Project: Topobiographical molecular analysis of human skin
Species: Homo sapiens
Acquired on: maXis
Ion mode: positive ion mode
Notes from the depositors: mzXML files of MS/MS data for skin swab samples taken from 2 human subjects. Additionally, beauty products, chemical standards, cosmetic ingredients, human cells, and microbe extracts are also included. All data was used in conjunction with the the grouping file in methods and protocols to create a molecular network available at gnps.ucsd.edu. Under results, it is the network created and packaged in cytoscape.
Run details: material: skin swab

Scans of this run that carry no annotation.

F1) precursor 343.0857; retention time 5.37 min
343.0820[68] | 325.1988[14] | 286.0069[7] | 285.0253[19] | 283.0243[14] | 281.0157[9] | 273.7675[8] | 267.0152[25] | 265.0092[19] | 239.0005[8] | 232.9917[11] | 227.1234[16] | 220.9861[15] | 212.9837[20] | 204.9672[7] | 181.9920[7] | 164.0774[14] | 163.0744[30] | 150.9815[11] | 150.0590[8] | 149.0590[68] | 105.0326[100]

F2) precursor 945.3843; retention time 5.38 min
672.2708[8] | 650.2871[9] | 649.2739[8] | 635.2033[8] | 633.2651[9] | 632.2610[42] | 631.2578[100] | 376.1557[7] | 371.1699[11] | 371.0830[10] | 367.2249[8] | 353.1664[17] | 345.0703[7] | 337.1020[11] | 316.3187[8] | 283.0259[11] | 272.1678[7] | 225.1264[7] | 160.9878[8] | 149.0577[24] | 139.0741[7] | 131.0846[7]

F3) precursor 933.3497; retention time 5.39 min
637.2294[10] | 621.2242[11] | 620.2260[36] | 619.2224[100] | 471.0460[7] | 470.0509[10] | 469.0447[33] | 451.0367[21] | 390.0905[4] | 389.0894[11] | 372.0835[6] | 371.0789[27] | 345.0599[4] | 337.1021[5] | 327.0531[9] | 285.0645[5] | 267.0529[11] | 249.0424[14] | 241.0310[4] | 197.0085[5] | 187.0051[4] | 149.0579[5]

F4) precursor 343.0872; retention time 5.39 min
325.2331[17] | 325.2038[12] | 323.1217[9] | 299.1048[9] | 291.1978[9] | 285.0291[19] | 283.0223[15] | 269.0165[15] | 267.0129[13] | 245.9957[9] | 240.2312[25] | 238.9977[11] | 226.9825[11] | 214.9891[12] | 204.9689[11] | 164.9937[9] | 163.0744[100] | 152.9854[9] | 149.0578[93] | 132.9714[9] | 121.0997[9] | 105.0329[86]

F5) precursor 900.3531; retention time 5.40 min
822.3978[17] | 821.3920[22] | 820.3848[48] | 637.2380[12] | 635.1898[10] | 620.2222[30] | 619.2256[100] | 530.1617[21] | 470.0583[15] | 469.0509[13] | 371.0767[14] | 343.0213[12] | 338.1021[11] | 337.1024[85] | 284.1913[17] | 283.0199[9] | 282.0184[31] | 267.0513[11] | 265.0177[10] | 219.9774[9] | 193.1186[14] | 149.0578[24]

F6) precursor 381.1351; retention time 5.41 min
381.1297[100] | 379.2453[8] | 379.2134[4] | 369.1358[4] | 363.2038[5] | 309.2147[4] | 303.1551[4] | 279.2300[13] | 261.2144[7] | 239.0911[5] | 233.9361[4] | 224.2024[4] | 213.1576[5] | 209.1146[9] | 201.1660[4] | 193.1628[4] | 193.1206[5] | 139.0481[4] | 135.1143[4] | 123.0841[4] | 121.0982[5] | 108.0850[4]

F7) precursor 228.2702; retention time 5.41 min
228.2663[100] | 215.0981[9] | 191.1399[8] | 191.1015[7] | 178.9950[8] | 173.1360[8] | 167.1406[7] | 159.1121[7] | 151.0385[17] | 145.9396[8] | 130.9729[8] | 109.1010[9] | 105.0326[21] | 95.0499[8]

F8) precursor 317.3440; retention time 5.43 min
151.0642[2] | 150.0628[15] | 149.0595[100] | 141.1582[2] | 106.0360[2] | 105.0332[33]

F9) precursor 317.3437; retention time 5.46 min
299.2643[4] | 281.2477[5] | 263.2349[3] | 253.2832[2] | 245.2233[2] | 179.1408[3] | 175.1468[3] | 155.1425[3] | 153.0936[2] | 151.1062[3] | 150.0617[17] | 149.0588[100] | 147.1153[3] | 141.0858[4] | 133.0987[3] | 111.1136[2] | 111.0798[3] | 109.1015[4] | 107.0869[2] | 106.0779[2] | 105.0328[21] | 97.1010[2]

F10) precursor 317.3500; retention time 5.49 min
302.2143[5] | 300.2578[10] | 298.2733[6] | 281.1721[5] | 272.2003[5] | 270.1868[5] | 265.1840[5] | 249.0893[5] | 245.2230[5] | 227.0694[5] | 225.0383[8] | 223.0594[7] | 213.1692[5] | 208.0250[5] | 200.1072[5] | 193.1573[6] | 151.0611[8] | 150.0632[22] | 149.0596[100] | 147.1164[5] | 111.1175[5] | 105.0321[29]

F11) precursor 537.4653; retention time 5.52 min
535.3099[12] | 534.8199[10] | 511.0211[10] | 501.2748[8] | 487.3118[10] | 485.3213[16] | 435.3049[10] | 427.2784[8] | 396.2399[9] | 360.2855[8] | 282.2252[20] | 281.2276[41] | 280.2247[100] | 275.1571[8] | 229.1442[8] | 227.1263[9] | 209.1506[8] | 193.1220[8] | 176.1048[11] | 173.1282[9] | 107.0457[11] | 91.0533[10]

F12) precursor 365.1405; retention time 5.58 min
351.2484[46] | 345.2455[43] | 341.1271[100] | 323.1135[59] | 320.0735[48] | 299.0912[48] | 281.1789[57] | 263.1645[43] | 246.1487[57] | 223.1232[41] | 221.1616[57] | 210.1006[43] | 209.1145[43] | 207.1012[50] | 199.1635[41] | 165.1010[41] | 155.1076[52] | 154.9368[41] | 145.0979[48] | 133.9683[48] | 116.0607[67] | 100.9997[46]

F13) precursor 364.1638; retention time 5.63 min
362.1978[80] | 347.2516[80] | 341.2304[60] | 341.1241[80] | 336.6627[92] | 331.2294[64] | 310.0586[96] | 275.2365[80] | 259.1164[80] | 252.2498[80] | 213.9800[80] | 194.1174[84] | 192.1777[84] | 191.1071[100] | 185.1300[84] | 161.0970[76] | 151.1076[76] | 115.0541[88] | 105.0680[88]

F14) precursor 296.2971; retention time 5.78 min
296.2937[100] | 279.2277[5] | 275.2561[9] | 258.2476[7] | 257.2460[34] | 251.2056[3] | 239.2394[12] | 237.2227[4] | 193.1518[3] | 169.1541[5] | 167.1330[3] | 163.1499[3] | 161.0919[3] | 155.1051[3] | 151.1491[6] | 151.0758[3] | 149.0980[3] | 133.0929[3] | 127.0551[4] | 121.1026[3] | 117.0932[4] | 109.1012[3]

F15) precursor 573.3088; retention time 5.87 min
571.3290[8] | 556.2940[13] | 555.2922[14] | 553.3320[10] | 541.3272[8] | 538.3431[9] | 537.2819[16] | 335.0746[9] | 314.2755[29] | 313.2735[100] | 241.2171[8] | 239.2295[10] | 227.1330[7] | 154.0718[8] | 151.1075[7] | 143.1060[10] | 137.0975[7] | 135.1167[7] | 127.1402[7] | 107.0499[8] | 99.0432[9] | 80.9807[8]

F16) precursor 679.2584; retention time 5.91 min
679.2505[9] | 677.3200[15] | 676.2506[8] | 486.3908[9] | 469.2684[9] | 366.1396[35] | 365.1336[69] | 357.2932[8] | 338.1099[26] | 337.1025[100] | 328.7101[11] | 325.9512[9] | 259.0875[9] | 251.0229[8] | 239.1742[11] | 227.1555[8] | 211.1387[10] | 169.1024[9] | 160.1068[8] | 135.0820[8] | 131.0845[8] | 109.0296[8]

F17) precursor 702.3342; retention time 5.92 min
365.1346[100] | 360.1781[2] | 344.1579[6] | 343.1530[20] | 164.0777[6] | 163.0745[57] | 106.0366[3] | 105.0328[16]

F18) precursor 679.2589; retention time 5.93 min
677.3055[13] | 677.2302[11] | 651.5497[8] | 641.4043[10] | 599.3533[9] | 467.2935[8] | 463.2966[8] | 382.2996[8] | 367.1445[9] | 366.1362[15] | 365.1321[72] | 354.0371[8] | 339.1128[10] | 338.1076[41] | 337.1029[100] | 291.1968[8] | 284.1335[8] | 277.1196[9] | 225.0158[9] | 221.1378[10] | 137.0951[9] | 97.1019[10]

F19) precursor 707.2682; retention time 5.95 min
703.8243[4] | 689.4203[5] | 648.4578[4] | 595.7424[5] | 483.3350[4] | 471.4329[4] | 453.2397[4] | 444.1559[4] | 397.2656[4] | 391.2809[4] | 379.1264[4] | 367.1417[18] | 366.2461[4] | 366.1355[14] | 365.1345[100] | 346.1472[4] | 319.1918[4] | 300.1786[4] | 253.0840[4] | 228.1282[4] | 175.1326[4] | 163.0687[4]

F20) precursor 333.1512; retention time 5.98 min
331.2016[4] | 319.0798[5] | 313.1704[5] | 267.0978[5] | 254.2217[8] | 253.2130[47] | 227.1264[5] | 226.2206[6] | 218.2177[8] | 207.9047[6] | 197.0005[5] | 195.1326[6] | 193.1629[5] | 178.1237[6] | 155.0903[6] | 151.0612[5] | 150.0605[10] | 149.0957[5] | 149.0585[100] | 142.0984[6] | 110.0367[5] | 105.0343[21]

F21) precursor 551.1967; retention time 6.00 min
549.3104[5] | 535.9933[5] | 419.2332[6] | 385.1248[7] | 355.2579[6] | 343.2056[6] | 341.1016[11] | 235.1115[6] | 230.1507[6] | 221.1409[7] | 209.1248[5] | 195.0853[5] | 194.0899[9] | 193.0845[51] | 161.1348[5] | 151.0621[6] | 150.0627[15] | 149.0590[100] | 142.1055[8] | 121.1005[9] | 117.9597[5] | 105.0327[63]

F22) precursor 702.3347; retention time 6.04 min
365.1349[100] | 360.1801[5] | 344.1557[5] | 343.1529[18] | 164.0786[5] | 163.0744[40] | 106.0357[2] | 105.0328[18]

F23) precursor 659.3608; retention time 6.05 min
657.4146[11] | 657.3704[6] | 615.3806[9] | 446.7661[6] | 400.1161[6] | 387.2409[7] | 370.1164[6] | 366.1388[44] | 365.1345[100] | 355.2242[7] | 318.2124[9] | 317.2038[8] | 303.1726[8] | 287.1511[6] | 230.1447[7] | 207.1429[7] | 201.1236[7] | 167.1125[6] | 163.0764[11] | 139.9499[6] | 131.0914[6] | 105.0313[12]

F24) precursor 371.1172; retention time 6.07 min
371.1143[53] | 369.1469[6] | 369.1196[7] | 369.1130[8] | 368.1403[11] | 357.0402[5] | 353.2682[6] | 350.6601[6] | 310.3048[9] | 310.0972[8] | 309.3064[5] | 295.0407[5] | 292.1250[5] | 262.9981[5] | 255.2268[5] | 253.0104[7] | 235.0054[8] | 212.9837[6] | 164.0770[22] | 163.1094[7] | 163.0748[83] | 105.0331[100]

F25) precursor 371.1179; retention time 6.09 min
371.1148[45] | 369.1156[14] | 368.1437[8] | 355.2778[6] | 353.2691[8] | 310.3089[8] | 310.0974[5] | 309.0972[8] | 304.7566[6] | 297.0477[8] | 295.0435[9] | 283.2640[10] | 279.2220[5] | 224.9891[5] | 191.1373[6] | 164.9977[6] | 164.0753[10] | 163.0744[100] | 133.1021[6] | 131.1027[5] | 106.0358[8] | 105.0321[72]

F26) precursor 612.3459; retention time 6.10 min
595.3136[24] | 578.3028[11] | 577.2985[26] | 473.2753[35] | 444.2208[11] | 403.2147[21] | 402.2186[16] | 401.2140[50] | 378.1999[16] | 377.1935[50] | 338.0392[9] | 273.1677[32] | 267.1553[14] | 247.0290[9] | 201.1107[19] | 178.0936[17] | 177.0888[100] | 163.0738[11] | 129.0538[12] | 123.0446[13] | 111.0436[17] | 105.0339[19]

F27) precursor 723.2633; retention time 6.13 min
383.1075[12] | 382.1115[27] | 381.1093[100] | 381.0569[2] | 366.1392[4] | 365.1355[6] | 285.1568[3] | 227.1295[2]

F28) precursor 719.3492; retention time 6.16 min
719.3530[8] | 701.4481[8] | 530.3790[7] | 429.2372[10] | 415.2535[6] | 381.1054[36] | 378.1905[7] | 367.1408[15] | 366.1415[21] | 365.1355[100] | 315.2282[6] | 293.2100[7] | 277.0967[7] | 265.1586[6] | 263.1227[7] | 255.1283[6] | 231.0988[6] | 225.1533[6] | 127.0395[6] | 118.0742[8] | 110.1014[7] | 95.0868[6]

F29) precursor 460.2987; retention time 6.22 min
383.2096[7] | 381.3334[5] | 380.3365[17] | 379.2927[5] | 371.1476[5] | 364.3139[39] | 363.3086[100] | 359.2936[5] | 319.2821[11] | 301.2748[6] | 257.2461[9] | 213.2228[5] | 209.1304[6] | 196.1303[6] | 195.1220[18] | 182.0964[6] | 177.1101[5] | 171.0339[6] | 161.1322[7] | 157.1021[6] | 155.1446[6] | 133.0884[6]

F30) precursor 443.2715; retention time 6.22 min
440.4260[6] | 409.3550[6] | 383.2252[6] | 381.1652[6] | 364.3109[19] | 363.3085[100] | 257.2403[10] | 257.1815[6] | 237.2134[6] | 228.2061[6] | 217.0766[6] | 195.1230[35] | 178.1156[7] | 177.1096[10] | 171.1015[7] | 169.1152[6] | 151.0953[8] | 133.0854[14] | 117.0888[8] | 110.1012[7] | 107.0704[7] | 95.0460[8]

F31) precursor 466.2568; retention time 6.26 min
464.1745[3] | 451.3553[3] | 431.2784[4] | 387.2924[10] | 386.2958[40] | 385.4550[4] | 385.3564[3] | 385.2921[100] | 380.1841[3] | 367.3391[4] | 359.2600[3] | 349.2429[4] | 296.0936[3] | 251.1080[4] | 214.1196[4] | 190.0422[3] | 183.1121[3] | 166.0962[4] | 164.1240[3] | 145.0954[3] | 135.0774[3] | 130.0758[4]

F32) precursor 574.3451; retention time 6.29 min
558.3365[12] | 557.3285[15] | 555.3682[8] | 539.3243[12] | 371.2293[12] | 362.9926[9] | 361.0105[13] | 302.1375[9] | 301.1348[22] | 297.2365[9] | 281.0509[11] | 279.1574[66] | 248.1896[8] | 228.2050[14] | 227.1984[8] | 225.0417[12] | 205.0852[62] | 169.0481[8] | 150.0251[13] | 149.0225[100] | 142.1102[8] | 110.1076[11]

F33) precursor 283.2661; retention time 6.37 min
266.2504[76] | 265.2561[56] | 265.1906[76] | 263.9456[100] | 247.1635[76] | 245.2480[84] | 245.2262[88] | 215.1973[76] | 183.0986[80] | 163.1443[88] | 153.1306[88] | 151.0783[80] | 150.0196[80] | 149.1286[72] | 136.1123[76] | 135.1181[76] | 133.0815[92] | 115.0754[88] | 103.0763[84] | 97.1019[84]

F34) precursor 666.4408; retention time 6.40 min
666.4323[100] | 663.4367[7] | 663.3919[5] | 381.6934[5] | 371.2014[12] | 370.2313[12] | 365.1383[19] | 356.1213[5] | 339.2171[5] | 339.1600[8] | 328.1300[5] | 325.1996[7] | 319.2231[5] | 271.1844[5] | 267.0521[5] | 255.2297[5] | 249.1521[5] | 243.1601[7] | 184.0728[97] | 125.0973[5] | 124.9969[13] | 98.9836[8]

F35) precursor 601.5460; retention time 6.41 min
599.4418[9] | 594.4280[9] | 561.2592[9] | 439.7463[8] | 385.3489[12] | 285.2598[8] | 284.2655[39] | 283.2630[100] | 265.2503[33] | 254.1446[16] | 247.2405[10] | 227.1975[13] | 213.1782[11] | 186.2000[10] | 185.1597[11] | 177.1088[13] | 167.1381[10] | 163.0731[15] | 149.0594[11] | 146.0885[8] | 111.0798[10] | 109.1030[8]

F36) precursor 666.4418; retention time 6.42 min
666.4332[100] | 527.5255[3] | 518.7764[3] | 503.3069[3] | 473.3343[4] | 455.2120[3] | 366.1397[5] | 365.2462[3] | 351.1031[3] | 330.1753[4] | 291.2318[4] | 263.0580[4] | 221.1362[4] | 207.0484[4] | 186.0761[3] | 185.0736[4] | 184.0724[69] | 178.0706[4] | 147.1213[5] | 127.9913[4] | 124.9996[18] | 98.9822[9]

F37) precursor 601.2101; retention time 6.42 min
601.2015[100] | 513.7216[6] | 490.2658[6] | 431.7203[5] | 402.7371[5] | 369.1360[6] | 328.2274[5] | 305.1584[5] | 301.1385[6] | 284.2608[7] | 283.2625[22] | 235.1542[6] | 223.1202[6] | 213.1838[6] | 209.0501[5] | 205.1504[6] | 201.1633[6] | 177.1062[5] | 168.1111[6] | 133.0864[9] | 125.1329[5] | 91.0534[6]

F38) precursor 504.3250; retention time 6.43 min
486.3490[15] | 485.3490[49] | 483.7986[6] | 426.3661[6] | 425.3625[11] | 424.3604[25] | 408.3393[18] | 407.3348[100] | 384.1328[7] | 359.2064[8] | 304.8226[6] | 291.2304[7] | 265.1647[11] | 257.2414[10] | 253.1631[6] | 239.1470[9] | 221.1320[7] | 199.1270[7] | 177.1111[10] | 162.1383[6] | 133.0845[7] | 107.0458[6]

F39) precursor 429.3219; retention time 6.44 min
429.3172[100] | 427.1143[9] | 414.2816[9] | 392.1940[9] | 349.1166[9] | 325.3237[18] | 324.3235[40] | 318.0989[9] | 303.1795[9] | 302.2456[10] | 282.2734[9] | 255.1981[9] | 240.9856[9] | 237.1370[9] | 199.1214[9] | 171.1147[9] | 141.0575[8] | 135.1260[9] | 134.0880[10] | 124.0478[11] | 102.0675[9] | 99.1164[8]

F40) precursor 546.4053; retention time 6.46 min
546.3995[79] | 531.3781[13] | 530.3813[23] | 529.3722[100] | 405.2437[6] | 404.2376[10] | 403.2305[19] | 336.2590[8] | 335.2558[14] | 297.2374[8] | 291.2277[17] | 281.2489[6] | 247.2061[9] | 235.1329[7] | 221.1407[8] | 211.1336[8] | 208.1284[7] | 177.1097[20] | 135.0775[9] | 133.0835[14] | 121.0654[6] | 107.0876[6]

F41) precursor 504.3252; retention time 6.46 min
502.3713[12] | 487.3609[6] | 486.3531[14] | 485.3430[42] | 425.3692[10] | 424.3620[32] | 409.3455[13] | 408.3376[29] | 407.8403[6] | 407.3366[100] | 387.3113[6] | 361.2147[7] | 360.2054[8] | 359.2043[19] | 291.2264[6] | 239.1483[9] | 221.1317[7] | 216.1843[5] | 177.1117[14] | 165.0893[6] | 133.0830[16] | 121.0654[7]

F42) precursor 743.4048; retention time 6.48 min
739.4650[6] | 725.3956[6] | 723.4125[5] | 627.4386[5] | 490.8180[6] | 487.1557[6] | 485.3708[7] | 484.3698[40] | 483.3650[100] | 361.1732[5] | 359.2262[4] | 265.1680[4] | 230.1417[4] | 211.1105[5] | 208.0137[5] | 189.1199[5] | 125.0958[5] | 109.0993[4] | 107.0898[5] | 105.0680[6] | 105.0334[5] | 102.0655[5]

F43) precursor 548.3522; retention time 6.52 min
548.3444[6] | 546.4009[4] | 546.3509[4] | 473.3450[12] | 470.3977[7] | 469.3906[24] | 468.3888[98] | 453.3665[7] | 452.3658[40] | 451.3596[100] | 407.3296[8] | 403.2303[5] | 283.1690[8] | 265.1554[4] | 257.2432[4] | 243.1610[5] | 221.1404[11] | 177.1132[7] | 167.0714[4] | 159.1097[5] | 133.1045[4] | 127.1493[4]

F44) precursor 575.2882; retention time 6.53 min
575.2836[100] | 573.4050[3] | 555.4419[3] | 495.3863[6] | 471.3285[3] | 455.3341[7] | 451.2928[3] | 407.2813[4] | 378.7126[3] | 319.2206[6] | 267.1823[3] | 239.0863[3] | 195.0620[3] | 193.0856[4] | 193.0470[3] | 188.2077[3] | 177.1125[4] | 163.0745[7] | 149.0570[5] | 142.9368[4] | 113.9818[3] | 105.0330[4]

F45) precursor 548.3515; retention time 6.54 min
546.3761[8] | 530.8233[7] | 529.3596[9] | 509.9795[9] | 494.3068[7] | 470.4008[11] | 469.3930[33] | 468.3877[100] | 453.3647[8] | 452.3638[46] | 451.3630[82] | 424.3414[7] | 297.2649[8] | 283.1707[16] | 253.1380[7] | 243.1603[8] | 222.1486[7] | 213.2217[7] | 199.1287[8] | 181.1267[7] | 179.1016[9] | 110.9793[7]

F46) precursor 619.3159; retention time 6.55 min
619.3093[100] | 617.2843[2] | 616.4802[1] | 599.4606[1] | 540.4467[2] | 515.3506[2] | 501.3609[1] | 500.3633[3] | 499.3587[12] | 455.3372[2] | 315.2887[1] | 287.1448[2] | 265.1019[2] | 245.1390[1] | 243.1180[3] | 239.0868[4] | 237.0699[2] | 195.0601[5] | 151.0352[1] | 142.9364[2] | 133.0854[2] | 109.1002[1]

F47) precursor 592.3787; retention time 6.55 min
589.3468[5] | 517.3710[11] | 514.4192[7] | 513.4180[26] | 512.4128[100] | 497.3924[5] | 496.3891[17] | 495.3881[44] | 494.3109[7] | 407.6957[5] | 341.1050[6] | 327.1988[10] | 274.1885[5] | 271.2631[5] | 221.1076[8] | 193.0851[7] | 163.0739[16] | 149.0603[8] | 143.1074[4] | 142.0936[4] | 133.0830[5] | 105.0306[6]

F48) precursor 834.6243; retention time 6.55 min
834.6148[100] | 832.5901[11] | 817.6003[12] | 759.2331[5] | 607.1911[5] | 433.2320[5] | 428.3055[10] | 427.3013[20] | 423.3711[5] | 359.1469[5] | 347.9548[5] | 327.1908[5] | 281.0755[5] | 276.2334[5] | 271.2697[6] | 246.8853[5] | 229.0721[5] | 183.0636[5] | 177.1146[7] | 161.1020[5] | 142.0984[5] | 133.0819[5]

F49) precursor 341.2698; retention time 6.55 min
341.2657[100] | 339.2942[5] | 301.1405[5] | 164.0754[5] | 163.0742[43] | 105.0679[6] | 105.0318[4]

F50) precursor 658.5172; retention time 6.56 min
658.5095[100] | 642.4772[15] | 641.4843[21] | 640.4258[9] | 639.4172[6] | 577.4214[6] | 563.3964[7] | 562.3951[25] | 561.3966[85] | 561.1840[9] | 543.3887[6] | 482.3838[13] | 459.2768[7] | 451.3164[10] | 315.2859[9] | 227.1264[6] | 221.1388[9] | 183.2089[8] | 177.1132[6] | 174.1133[7] | 133.0851[6] | 109.1023[9]

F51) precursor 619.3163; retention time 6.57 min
619.3087[100] | 615.4910[3] | 540.4261[4] | 539.4111[12] | 525.3312[3] | 501.3652[3] | 500.3616[4] | 499.3577[10] | 495.2572[2] | 415.2451[3] | 371.2256[3] | 365.1305[3] | 337.1008[2] | 331.1720[3] | 319.2281[2] | 265.1096[3] | 239.0886[4] | 221.1355[3] | 195.0625[2] | 166.0859[5] | 142.9364[6] | 133.0859[3]

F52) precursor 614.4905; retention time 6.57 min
598.4562[37] | 597.4555[100] | 533.3406[35] | 517.3146[18] | 491.4198[16] | 437.0614[18] | 416.2574[26] | 415.2479[26] | 375.2536[18] | 327.1979[17] | 309.1873[17] | 289.2383[26] | 287.1611[19] | 265.1666[24] | 261.1717[16] | 243.1322[16] | 231.1953[25] | 221.1389[45] | 210.1207[19] | 177.1105[26] | 173.1499[23] | 133.0846[39]

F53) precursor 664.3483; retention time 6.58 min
664.3387[100] | 661.5229[7] | 661.4395[9] | 583.4447[10] | 562.3976[7] | 560.3717[6] | 559.3842[8] | 545.3923[11] | 544.3880[43] | 543.3836[57] | 500.3687[7] | 482.3853[6] | 455.3299[7] | 411.3024[7] | 365.1330[14] | 363.2469[7] | 309.1319[6] | 283.1066[9] | 239.0874[12] | 195.0606[14] | 151.0349[7] | 142.9385[9]

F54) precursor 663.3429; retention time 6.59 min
663.3353[100] | 661.4424[3] | 660.5175[7] | 659.5134[5] | 584.4439[3] | 583.4453[11] | 583.3785[5] | 562.3972[4] | 544.3895[9] | 543.3861[23] | 499.3556[6] | 365.1361[5] | 319.2200[4] | 301.2739[3] | 283.1111[6] | 243.1177[3] | 239.0871[3] | 221.0736[3] | 195.0619[3] | 146.0957[4] | 142.9396[3] | 124.0787[3]

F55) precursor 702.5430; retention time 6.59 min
702.5353[75] | 700.9474[3] | 700.4933[3] | 686.5089[3] | 685.5091[16] | 607.4356[5] | 606.4249[33] | 605.4223[100] | 587.4122[14] | 503.3076[3] | 365.1393[6] | 353.2197[3] | 343.1499[3] | 283.2607[5] | 265.1626[4] | 221.1328[4] | 215.1631[3] | 210.1121[4] | 189.0443[4] | 177.1096[3] | 133.0849[5] | 117.0914[4]

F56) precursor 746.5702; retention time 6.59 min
746.5610[100] | 744.5608[4] | 731.5385[5] | 730.5351[5] | 729.5336[12] | 651.4516[14] | 650.4537[24] | 649.4479[69] | 646.4965[4] | 631.4427[5] | 547.3202[6] | 489.3021[3] | 427.2950[7] | 385.3065[3] | 354.1083[3] | 324.1768[3] | 309.1896[5] | 250.1637[4] | 244.9989[4] | 232.1940[4] | 221.1424[4] | 98.1016[3]

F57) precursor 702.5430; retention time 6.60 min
702.5341[100] | 699.9843[2] | 686.5125[11] | 685.5054[22] | 669.9163[2] | 665.4179[3] | 627.4523[3] | 621.3877[4] | 607.4307[8] | 606.4254[24] | 605.4228[91] | 587.4099[9] | 503.2968[3] | 365.1315[6] | 353.2091[4] | 277.0848[2] | 265.0994[3] | 221.1360[3] | 205.0933[2] | 188.1093[2] | 177.1100[7] | 133.0875[6]

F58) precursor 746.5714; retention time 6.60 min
746.5612[69] | 744.4866[3] | 743.3982[3] | 731.5511[3] | 730.5386[3] | 729.5345[9] | 665.4224[3] | 651.4540[10] | 650.4517[37] | 649.4481[100] | 646.5004[4] | 644.4946[5] | 631.4304[4] | 547.3369[3] | 543.3875[3] | 527.3517[3] | 437.3232[3] | 409.1581[3] | 337.1039[3] | 271.2642[3] | 177.1122[6] | 133.0843[4]

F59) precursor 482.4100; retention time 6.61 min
466.3759[38] | 465.3754[100] | 461.2618[8] | 445.3717[7] | 384.7408[10] | 321.1982[7] | 315.2862[6] | 286.1781[8] | 285.2841[7] | 284.1776[13] | 283.1738[32] | 271.2629[8] | 265.1590[7] | 243.1469[6] | 239.1516[11] | 221.1348[13] | 199.0736[7] | 177.1137[27] | 177.0717[7] | 133.0852[15] | 113.1343[6] | 111.1161[10]

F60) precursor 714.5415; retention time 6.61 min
714.5332[100] | 712.4923[15] | 699.4895[12] | 698.5142[12] | 697.5083[24] | 677.4323[12] | 584.2923[9] | 545.3311[9] | 520.3305[9] | 363.2578[9] | 331.2511[15] | 331.1910[9] | 309.1978[9] | 273.2026[14] | 233.1755[9] | 215.1607[19] | 199.1437[10] | 167.1072[9] | 157.1195[40] | 153.0911[9] | 149.1344[9] | 137.0951[8]

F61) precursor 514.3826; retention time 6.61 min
512.4131[87] | 512.2758[10] | 508.8391[24] | 508.3401[45] | 506.8664[18] | 506.3648[59] | 505.8618[100] | 496.3877[19] | 495.3874[41] | 463.8659[10] | 425.2384[10] | 417.7310[13] | 417.2350[14] | 415.2596[13] | 414.7576[22] | 353.9286[12] | 318.6947[10] | 221.1307[11] | 144.0722[10] | 133.0860[33] | 124.0809[11] | 102.0657[10]

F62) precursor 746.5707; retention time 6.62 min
746.5623[100] | 734.9912[4] | 730.5389[6] | 729.5333[11] | 651.4525[12] | 650.4507[20] | 649.4473[71] | 646.4916[4] | 645.4983[5] | 547.3353[5] | 487.2943[4] | 445.2458[4] | 430.1641[6] | 372.9770[4] | 332.2121[4] | 283.2608[7] | 244.8277[4] | 201.1801[5] | 163.0788[4] | 133.0852[7] | 124.0831[4] | 111.0693[4]

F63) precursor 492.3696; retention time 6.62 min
487.3234[9] | 486.8284[12] | 486.3259[28] | 484.8518[9] | 484.3489[78] | 483.8489[100] | 455.3160[7] | 425.1830[7] | 395.2283[16] | 393.2472[10] | 392.7491[11] | 377.2125[8] | 342.7672[10] | 327.2025[9] | 265.1655[13] | 257.2395[12] | 232.1265[12] | 221.1340[8] | 177.1121[16] | 133.0868[13] | 117.0903[10] | 102.0654[6]
